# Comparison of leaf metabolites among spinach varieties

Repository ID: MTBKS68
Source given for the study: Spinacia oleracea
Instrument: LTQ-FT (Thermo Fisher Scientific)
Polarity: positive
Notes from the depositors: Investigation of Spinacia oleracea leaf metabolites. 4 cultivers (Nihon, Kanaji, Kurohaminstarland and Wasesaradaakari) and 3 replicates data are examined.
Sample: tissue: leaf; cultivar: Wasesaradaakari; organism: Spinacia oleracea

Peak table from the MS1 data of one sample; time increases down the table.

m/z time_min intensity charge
300.717 48.09 5.3e3 -
300.709 48.09 5.0e3 -
567.441 48.12 4.9e4 1
391.287 48.12 4.6e4 -
601.435 48.12 3.4e4 1
393.229 48.12 3.3e4 -
292.727 48.12 2.8e4 -
817.560 48.12 2.7e4 -
729.496 48.12 2.7e4 -
792.564 48.12 2.1e4 -
307.227 48.12 1.6e4 -
782.491 48.12 1.2e4 -
188.019 48.12 1.2e4 -
292.722 48.12 9.6e3 -
747.445 48.12 8.7e3 -
782.468 48.12 7.7e3 -
373.747 48.12 7.3e3 -
786.583 48.12 5.5e3 -
806.543 48.14 1.9e4 -
778.566 48.14 1.1e4 -
1390.086 48.14 6.7e3 -
810.401 48.14 6.3e3 -
1355.837 48.17 4.9e3 -
747.478 48.20 3.9e4 -
864.585 48.20 3.7e4 1
1495.008 48.20 2.9e4 1
748.524 48.20 2.4e4 -
834.575 48.20 1.4e4 -
1125.539 48.20 1.4e4 -
818.563 48.20 1.2e4 -
747.447 48.20 9.4e3 -
585.416 48.20 8.8e3 -
292.731 48.20 8.6e3 -
747.551 48.20 7.3e3 -
142.097 48.20 5.6e3 -
783.635 48.20 3.3e3 -
769.488 48.22 2.8e4 -
786.493 48.22 1.6e4 -
766.480 48.25 2.2e4 -
1122.538 48.25 1.8e4 -
335.258 48.25 1.5e4 -
373.754 48.25 1.3e4 -
1495.684 48.25 1.2e4 -
260.860 48.25 7.7e3 -
382.268 48.25 7.3e3 -
747.575 48.25 6.3e3 -
781.523 48.25 4.2e3 -
909.560 48.28 1.9e4 1
394.331 48.28 1.6e4 -
1358.791 48.28 1.2e4 -
586.425 48.28 6.6e3 -
587.468 48.28 6.2e3 -
789.781 48.28 6.2e3 -
787.498 48.30 1.1e4 -
778.515 48.30 1.0e4 -
249.206 48.30 1.0e4 -
1105.670 48.30 9.9e3 -
260.854 48.30 7.9e3 -
667.608 48.33 1.9e4 -
765.504 48.33 1.5e4 -
754.540 48.33 1.0e4 -
749.528 48.33 7.1e3 -
643.570 48.33 6.3e3 -
811.373 48.33 4.0e3 -
699.597 48.36 2.5e4 -
1103.705 48.36 1.6e4 -
645.585 48.36 9.2e3 -
373.759 48.36 5.8e3 -
644.592 48.39 3.7e4 -
766.981 48.39 3.1e4 -
1287.175 48.39 2.5e4 1
376.031 48.39 2.4e4 -
609.264 48.39 1.8e4 -
711.497 48.39 1.7e4 -
378.020 48.39 3.9e3 -
393.731 48.42 1.8e4 -
1140.232 48.42 1.5e4 -
767.482 48.42 1.4e4 -
764.563 48.42 1.1e4 1
1140.733 48.42 1.0e4 -
764.470 48.42 9.1e3 -
766.505 48.42 4.7e3 -
1083.686 48.45 2.4e4 -
235.165 48.45 1.1e4 -
249.181 48.45 1.1e4 -
780.572 48.45 6.2e3 -
1102.701 48.48 4.0e4 -
391.794 48.48 5.2e3 -
772.549 48.48 4.7e3 -
784.592 48.50 1.4e4 -
729.529 48.50 6.5e3 -
644.608 48.50 5.9e3 -
782.630 48.50 4.8e3 -
380.024 48.50 4.6e3 -
391.299 48.50 3.7e3 -
589.245 48.53 6.5e3 -
1102.734 48.53 4.6e3 -
716.586 48.53 3.4e3 -
391.287 48.56 3.1e4 -
188.019 48.56 1.1e4 -
770.492 48.59 1.3e4 -
189.018 48.59 8.4e3 -
304.642 48.59 7.0e3 -
391.267 48.59 6.2e3 -
716.538 48.59 5.3e3 -
379.039 48.62 4.6e4 -
785.462 48.62 2.4e4 -
1084.690 48.62 1.7e4 -
764.502 48.62 1.5e4 1
1114.728 48.62 8.6e3 -
235.165 48.65 1.2e4 -
1183.666 48.65 1.1e4 1
378.046 48.65 4.8e3 -
393.229 48.68 2.0e4 -
784.012 48.68 7.4e3 -
1118.760 48.68 2.7e3 -
1066.238 48.71 2.1e4 3
716.583 48.71 8.2e3 -
394.315 48.71 7.5e3 -
540.600 48.71 4.7e3 -
249.206 48.74 7.2e3 -
712.499 48.74 5.3e3 -
376.031 48.77 2.1e4 -
551.351 48.77 8.0e3 -
380.042 48.77 4.8e3 -
698.557 48.80 1.0e4 1
188.020 48.80 9.0e3 -
764.516 48.80 5.6e3 -
748.540 48.80 3.6e3 -
810.880 48.86 5.5e3 -
783.558 48.89 2.2e4 -
817.513 48.89 9.5e3 -
810.399 48.89 7.9e3 -
1495.688 48.92 9.2e3 -
1101.632 48.92 4.7e3 -
540.623 48.92 4.6e3 -
781.526 48.92 4.3e3 -
811.419 48.95 2.7e4 -
377.033 48.95 3.2e3 -
391.294 48.98 5.2e3 -
756.570 48.98 4.7e3 -
739.511 49.02 4.1e4 -
662.439 49.02 7.4e3 -
266.232 49.05 1.2e4 -
784.591 49.05 8.6e3 -
1156.776 49.05 7.0e3 -
540.932 49.05 3.4e3 -
739.481 49.05 3.3e3 -
409.274 49.08 1.3e4 -
345.282 49.08 4.1e3 -
189.018 49.11 5.5e3 -
796.518 49.11 5.2e3 -
610.305 49.11 4.1e3 -
740.514 49.14 1.0e4 -
738.480 49.17 6.9e3 -
693.449 49.17 5.0e3 -
716.497 49.17 3.8e3 -
1114.728 49.20 6.7e3 -
236.184 49.24 3.4e4 -
608.268 49.24 1.2e4 -
249.206 49.24 6.7e3 -
541.281 49.27 1.7e4 -
610.268 49.27 6.7e3 -
1254.534 49.27 6.4e3 -
770.579 49.27 6.0e3 -
768.563 49.30 1.4e4 1
811.918 49.30 1.1e4 -
1495.689 49.30 9.4e3 -
1202.775 49.30 8.8e3 -
1102.730 49.30 6.7e3 -
380.037 49.30 6.6e3 -
391.279 49.30 5.4e3 -
377.036 49.30 4.2e3 -
1160.731 49.33 8.1e3 -
1216.786 49.37 7.0e3 -
391.293 49.37 4.5e3 -
188.019 49.40 7.9e3 -
599.409 49.43 4.4e4 1
617.420 49.43 2.9e4 -
143.118 49.43 3.9e3 -
236.184 49.46 3.8e4 -
249.181 49.46 1.1e4 -
1156.774 49.46 9.5e3 -
810.399 49.50 1.1e4 2
810.379 49.50 8.7e3 -
1142.658 49.50 6.4e3 -
618.423 49.53 1.2e4 -
711.497 49.53 5.7e3 -
236.186 49.56 5.5e3 -
352.244 49.56 4.8e3 -
540.599 49.56 3.7e3 -
613.482 49.59 5.7e3 -
716.583 49.59 5.7e3 -
757.528 49.59 3.5e3 -
235.165 49.66 1.8e4 -
1133.741 49.66 1.0e4 -
785.591 49.66 7.5e3 -
1119.657 49.66 5.0e3 -
756.583 49.66 3.7e3 -
376.042 49.69 2.5e4 -
